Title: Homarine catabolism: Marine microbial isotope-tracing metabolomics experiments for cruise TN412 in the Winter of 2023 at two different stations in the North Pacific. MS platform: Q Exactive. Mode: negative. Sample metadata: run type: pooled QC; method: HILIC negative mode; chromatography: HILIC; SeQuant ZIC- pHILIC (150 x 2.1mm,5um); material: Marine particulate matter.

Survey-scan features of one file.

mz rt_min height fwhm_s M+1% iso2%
147.067 17.93 7.1e4 6 - -
172.062 17.93 4.6e4 17 - -
105.045 17.95 1.9e5 6 - -
133.051 17.95 1.1e5 7 - -
96.056 17.95 6.1e4 18 - -
177.078 17.95 5.5e4 13 - -
61.027 17.96 6.3e4 13 - -
61.001 17.98 2.6e5 8 - -
312.398 17.98 7.2e4 12 - -
249.971 17.98 4.3e4 46 - -
61.017 18.08 2.2e5 7 - -
61.027 18.08 6.3e4 5 - -
188.957 18.08 4.9e4 10 - -
253.924 18.12 5.5e4 17 - -
92.049 18.13 1.0e5 89 - -
83.024 18.15 4.2e5 6 - -
175.062 18.16 1.4e5 6 - -
89.013 18.16 1.0e5 8 - -
119.024 18.16 8.6e4 11 - -
133.040 18.16 7.7e4 7 - -
198.078 18.16 5.3e4 8 - -
132.056 18.18 4.7e5 6 9 -
120.056 18.18 3.1e5 6 - -
105.045 18.18 2.6e5 6 - -
148.051 18.18 2.6e5 6 - -
121.051 18.18 2.1e5 5 - -
130.040 18.18 2.0e5 5 - -
118.040 18.18 2.0e5 6 - -
133.051 18.18 1.8e5 6 - -
171.067 18.18 1.7e5 5 - -
90.009 18.18 1.7e5 5 - -
157.051 18.18 1.6e5 6 - -
123.055 18.18 1.5e5 7 - -
121.040 18.18 1.0e5 6 - -
144.056 18.18 9.2e4 6 - -
186.078 18.18 9.0e4 5 - -
161.046 18.18 7.9e4 8 - -
146.071 18.18 6.6e4 5 - -
150.030 18.18 4.5e4 4 - -
68.013 18.19 3.1e5 7 - -
145.051 18.19 3.0e5 6 - -
65.013 18.19 2.8e5 9 - -
92.024 18.19 2.8e5 6 - -
131.035 18.19 2.6e5 5 - -
136.051 18.19 2.4e5 6 - -
163.062 18.19 2.3e5 6 - -
134.035 18.19 2.2e5 6 - -
122.035 18.19 2.1e5 6 - -
82.029 18.19 2.0e5 6 - -
147.067 18.19 1.7e5 6 - -
82.040 18.19 1.6e5 11 - -
159.067 18.19 1.6e5 6 - -
150.066 18.19 1.6e5 6 - -
81.045 18.19 1.4e5 8 - -
66.009 18.19 1.4e5 5 - -
110.035 18.19 1.4e5 6 - -
124.051 18.19 1.4e5 6 - -
95.024 18.19 1.2e5 9 - -
189.078 18.19 1.2e5 5 - -
149.046 18.19 1.2e5 5 - -
93.008 18.19 1.2e5 6 - -
116.024 18.19 1.1e5 5 - -
162.067 18.19 1.1e5 5 - -
65.997 18.19 1.1e5 6 - -
98.024 18.19 1.0e5 13 - -
160.051 18.19 8.7e4 6 - -
138.066 18.19 8.4e4 6 - -
108.056 18.19 7.9e4 6 - -
99.019 18.19 7.9e4 7 - -
177.078 18.19 7.9e4 6 - -
173.046 18.19 7.7e4 5 - -
187.062 18.19 7.1e4 10 - -
146.035 18.19 7.0e4 6 - -
172.062 18.19 7.0e4 12 - -
125.035 18.19 6.5e4 6 - -
312.897 18.19 6.2e4 5 - -
135.055 18.19 6.1e4 6 - -
111.019 18.19 6.1e4 9 - -
173.083 18.19 5.6e4 6 - -
140.046 18.19 5.5e4 6 - -
134.071 18.19 5.4e4 4 - -
114.019 18.19 5.3e4 30 - -
94.029 18.19 5.2e4 13 - -
123.019 18.19 5.0e4 5 - -
113.035 18.19 5.0e4 6 - -
137.035 18.19 5.0e4 13 - -
178.062 18.19 4.7e4 9 - -
152.046 18.19 4.6e4 6 - -
161.082 18.19 4.4e4 8 - -
208.449 18.22 4.6e4 17 - -
61.002 18.24 2.0e5 7 - -
61.017 18.29 2.2e5 7 - -
61.027 18.29 6.9e4 11 - -
158.963 18.29 5.0e4 13 - -
156.000 18.30 6.1e4 12 - -
348.881 18.32 5.3e4 7 - -
222.438 18.33 4.3e4 11 - -
254.924 18.35 4.8e4 36 - -
207.948 18.35 4.8e4 30 - -
65.013 18.40 3.6e5 8 - -
92.024 18.40 2.4e5 7 - -
136.051 18.40 2.2e5 11 - -
81.045 18.40 1.7e5 16 - -
66.008 18.40 1.4e5 10 - -
161.046 18.40 4.7e4 19 - -
82.040 18.41 1.9e5 7 - -
122.035 18.41 1.5e5 11 - -
90.009 18.41 1.2e5 11 - -
124.051 18.41 1.1e5 26 - -
97.040 18.41 9.2e4 17 - -
135.055 18.41 4.5e4 22 - -
132.056 18.44 3.5e5 7 - -
120.056 18.44 2.0e5 11 - -
130.040 18.44 1.8e5 8 - -
121.051 18.44 1.7e5 9 - -
134.035 18.44 1.7e5 10 - -
110.035 18.44 1.6e5 14 - -
163.062 18.44 1.5e5 7 - -
157.051 18.44 1.2e5 9 - -
107.043 18.44 1.0e5 10 - -
96.056 18.44 5.3e4 28 - -
202.073 18.44 5.1e4 11 - -
61.002 18.46 2.5e5 6 - -
148.051 18.46 2.0e5 21 - -
107.024 18.46 1.4e5 21 - -
162.067 18.46 7.0e4 11 - -
125.035 18.46 6.9e4 27 - -
166.062 18.46 5.6e4 13 - -
221.439 18.46 5.4e4 20 - -
208.949 18.47 4.3e4 20 - -
68.013 18.50 3.9e5 4 - -
82.029 18.50 2.6e5 7 - -
95.024 18.50 1.8e5 24 - -
86.024 18.50 1.6e5 22 - -
65.997 18.50 1.3e5 15 - -
111.055 18.50 1.3e5 21 - -
108.019 18.50 1.2e5 24 - -
138.066 18.50 8.4e4 15 - -
137.035 18.50 8.3e4 11 - -
69.008 18.50 8.2e4 12 - -
111.019 18.50 7.8e4 20 - -
67.029 18.50 7.4e4 47 - -
113.035 18.50 6.4e4 17 - -
96.008 18.50 6.3e4 9 - -
140.046 18.50 5.7e4 21 - -
98.035 18.50 5.4e4 11 - -
84.008 18.50 5.1e4 29 - -
173.083 18.50 4.7e4 11 - -
150.030 18.50 4.5e4 13 - -
214.081 18.52 8.1e4 10 - -
122.035 18.58 1.7e5 14 - -
243.932 18.63 4.9e4 23 - -
132.056 18.66 3.5e5 9 - -
131.035 18.66 1.8e5 4 - -
118.040 18.66 1.4e5 12 - -
157.051 18.66 1.0e5 8 - -
159.067 18.66 9.7e4 11 - -
119.024 18.66 6.7e4 26 - -
144.056 18.66 6.3e4 7 - -
160.051 18.66 5.6e4 14 - -
89.013 18.66 5.2e4 13 - -
172.062 18.66 5.2e4 9 - -
116.024 18.66 5.2e4 10 - -
190.073 18.66 4.6e4 20 - -
61.996 18.68 3.5e5 23 - -
105.045 18.68 1.4e5 10 - -
134.035 18.68 1.2e5 7 - -
61.027 18.71 5.7e4 15 - -
61.004 18.72 5.0e4 10 - -
198.956 18.75 5.2e4 17 - -
99.925 18.75 4.6e4 68 - -
230.955 18.77 4.9e4 35 - -
347.882 18.77 4.6e4 16 - -
135.944 18.80 5.1e5 69 - -
132.056 18.80 1.7e5 19 - -
76.990 18.82 5.1e5 56 - -
61.996 18.88 3.1e5 5 - -
288.958 18.91 4.2e4 39 - -
107.035 18.92 2.2e5 6 - -
61.002 18.92 1.6e5 6 - -
207.948 18.96 4.8e4 22 - -
255.923 18.97 6.1e4 72 - -
221.937 18.97 4.8e4 42 - -
61.017 19.00 2.7e5 5 - -
90.970 19.03 4.7e5 57 - -
61.027 19.05 5.8e4 27 - -
156.000 19.06 4.6e4 20 - -
83.024 19.14 5.2e5 5 - -
109.040 19.14 4.1e5 5 - -
107.035 19.14 2.6e5 5 - -
68.013 19.14 2.3e5 5 - -
92.024 19.14 1.7e5 7 - -
82.029 19.14 1.2e5 5 - -
81.045 19.14 1.2e5 6 - -
123.055 19.14 8.6e4 7 - -
97.040 19.14 5.1e4 17 - -
278.872 19.14 4.8e4 6 - -
226.917 19.14 4.7e4 11 - -
158.925 19.16 4.8e5 12 - -
138.931 19.16 2.1e5 11 - -
